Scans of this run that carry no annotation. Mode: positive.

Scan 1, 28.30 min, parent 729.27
peak,Ion m/z,RelativeIntensity
1,547.2227,999
2,685.3174,464
3,265.1313,431
4,315.1969,424
5,641.3307,361
6,271.1248,342
7,309.0576,341
8,221.0620,279
9,353.1240,262
10,397.3670,162
11,415.3091,118
12,396.6831,111
13,509.2681,110
14,327.1771,88
15,459.0311,83
16,579.1429,83
17,485.2939,78
18,597.3953,77
19,403.1255,68
20,421.3049,62
21,441.3228,58
22,503.3816,56
23,267.1710,52
24,622.9833,51
25,358.9307,44
26,535.4047,40
27,491.1617,36
28,333.9844,30

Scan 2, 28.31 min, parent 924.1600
peak,Ion m/z,RelativeIntensity
1,583.3823,999
2,335.2298,492
3,565.3774,251
4,727.2759,165
5,491.4001,123
6,337.3452,82
7,473.3614,46
8,745.1901,40
9,509.5082,37
10,305.1448,29
11,646.2454,25
12,333.2785,23
13,709.3695,23
14,513.4173,18
15,405.1132,16
16,645.4283,15
17,744.2974,14
18,499.4283,14
19,467.3745,13
20,303.2557,13
21,461.3574,13
22,691.3904,13
23,497.3859,12
24,527.4526,12
25,487.4512,12
26,455.4022,11
27,421.3364,11
28,367.2922,11

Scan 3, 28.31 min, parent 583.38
peak,Ion m/z,RelativeIntensity
1,565.3621,999
2,491.4587,740
3,473.3707,229
4,509.4496,206
5,335.2977,172
6,337.3820,97
7,231.1207,71
8,499.3639,70
9,403.2903,58
10,229.2684,55
11,213.1701,51
12,527.4926,47
13,279.2562,44
14,547.5121,42
15,211.1521,42
16,389.3354,41
17,353.2401,41
18,261.2639,41
19,365.3475,39
20,513.4049,37
21,429.3102,36
22,381.3203,36
23,555.3472,36
24,267.2319,35
25,363.3596,35
26,225.1862,34
27,251.2082,33
28,239.0435,33

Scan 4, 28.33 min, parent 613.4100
peak,Ion m/z,RelativeIntensity
1,595.4438,999
2,521.3998,367
3,539.4105,234
4,503.4030,171
5,337.2939,109
6,577.4621,94
7,335.3069,72
8,559.4373,63
9,489.3423,62
10,557.3284,56
11,529.3312,56
12,241.2220,52
13,369.2360,51
14,491.4301,46
15,517.4370,43
16,451.4618,42
17,351.3589,41
18,475.4085,41
19,199.1107,41
20,255.2242,41
21,525.4597,41
22,594.3874,38
23,543.4271,38
24,485.3919,36
25,333.3016,36
26,261.2912,36
27,299.1783,35
28,341.2045,34

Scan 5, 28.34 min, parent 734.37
peak,Ion m/z,RelativeIntensity
1,593.3979,999
2,702.2283,537
3,715.3050,371
4,561.3444,292
5,716.3157,182
6,547.2295,34
7,717.2620,33
8,301.0698,26
9,309.0921,20
10,265.1101,16
11,353.1791,13
12,257.2106,13
13,548.2178,12
14,684.4850,11
15,671.5568,11
16,249.1203,10

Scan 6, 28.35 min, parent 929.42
peak,Ion m/z,RelativeIntensity
1,651.2835,999
2,586.4492,793
3,681.3206,539
4,587.5144,463
5,585.4764,288
6,652.3165,250
7,682.3759,163
8,568.4843,120
9,767.4235,108
10,569.5129,81
11,489.3093,81
12,730.4160,78
13,519.2637,51
14,567.5013,50
15,731.3793,45
16,335.3159,45
17,768.5200,39
18,748.1921,39
19,337.3110,38
20,336.3218,36
21,584.7089,35
22,729.6800,33
23,747.3983,32
24,588.5827,28
25,405.2286,28
26,494.4664,25
27,490.2933,20
28,307.2125,17

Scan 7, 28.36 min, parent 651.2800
peak,Ion m/z,RelativeIntensity
1,489.2597,999
2,490.2014,191
3,405.1486,180
4,347.1005,89
5,363.1328,21
6,365.1912,17
7,614.8636,16
8,406.2415,15
9,403.1093,14

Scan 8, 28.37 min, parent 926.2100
peak,Ion m/z,RelativeIntensity
1,583.4041,999
2,335.2114,584
3,584.3691,358
4,565.3672,248
5,727.3058,171
6,491.3803,123
7,585.4062,121
8,336.2504,104
9,337.3558,97
10,566.3952,79
11,744.6895,75
12,728.3256,68
13,473.3483,51
14,492.4161,43
15,745.5516,42
16,305.2629,41
17,509.4418,32
18,709.3978,30
19,333.3118,27
20,338.3790,21
21,567.4733,21
22,405.1857,20
23,547.4984,19
24,691.4720,17
25,513.4023,17
26,646.1412,17
27,479.3103,16
28,474.3999,15

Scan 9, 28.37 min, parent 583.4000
peak,Ion m/z,RelativeIntensity
1,565.3804,999
2,491.3077,582
3,566.4090,243
4,509.3342,226
5,473.3692,207
6,492.4255,199
7,335.2695,177
8,527.4081,94
9,337.1917,81
10,213.0425,77
11,474.3958,74
12,510.4385,72
13,231.1801,67
14,407.3008,66
15,229.1750,65
16,211.1281,64
17,227.2024,53
18,547.5649,51
19,339.1941,48
20,241.1650,48
21,355.3044,48
22,299.0323,47
23,405.4927,45
24,431.2416,45
25,199.1893,44
26,173.0855,43
27,333.1287,42
28,455.3017,40

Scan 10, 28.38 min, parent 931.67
peak,Ion m/z,RelativeIntensity
1,651.2868,999
2,681.3375,937
3,653.3083,484
4,652.2593,394
5,682.3328,334
6,589.4564,318
7,654.3943,148
8,767.4565,110
9,571.5403,96
10,489.2769,91
11,588.4953,85
12,519.3247,71
13,590.4684,71
14,769.4410,65
15,683.3051,60
16,768.4345,50
17,491.3214,41
18,587.4615,40
19,405.2360,33
20,770.4288,30
21,790.9698,26
22,335.2358,25
23,520.3185,24
24,490.2538,22
25,733.4362,21
26,347.1223,19
27,572.5768,19
28,790.2720,16

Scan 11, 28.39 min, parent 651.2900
peak,Ion m/z,RelativeIntensity
1,489.2109,999
2,490.2260,261
3,405.1689,188
4,347.1304,84
5,615.4202,39
6,363.0317,22
7,406.1632,21
8,403.0800,19
9,579.3676,18
10,614.5935,13
11,507.3041,13
12,549.3672,11
13,348.2399,11
14,365.0587,10

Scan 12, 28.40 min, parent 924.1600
peak,Ion m/z,RelativeIntensity
1,583.3923,999
2,335.2029,500
3,565.3282,235
4,727.2897,171
5,491.3701,126
6,337.2641,83
7,473.3939,55
8,305.2946,41
9,709.2988,33
10,745.4024,32
11,509.4220,30
12,744.7084,29
13,646.3201,25
14,513.4086,21
15,333.2983,14
16,691.5397,13
17,353.1878,13
18,455.3071,12
19,407.3116,12
20,381.3210,11
21,479.2657,11
22,497.3662,11
23,499.3710,11
24,547.4457,10
25,487.2772,10
26,467.3264,10

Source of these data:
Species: Picocystis sp.
Mass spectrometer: LTQ XL
Preparation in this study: Total lipid extracts of phytoplankton cultures analysed by LC-MS on an LTQ XL in positive ion mode.
Strain: SENEW1
Extract: total lipid extract
Method: LTQ XL, positive mode
Dataset: Eukaryotic marine phytoplankton cultures total lipid extracts positive mode
MassIVE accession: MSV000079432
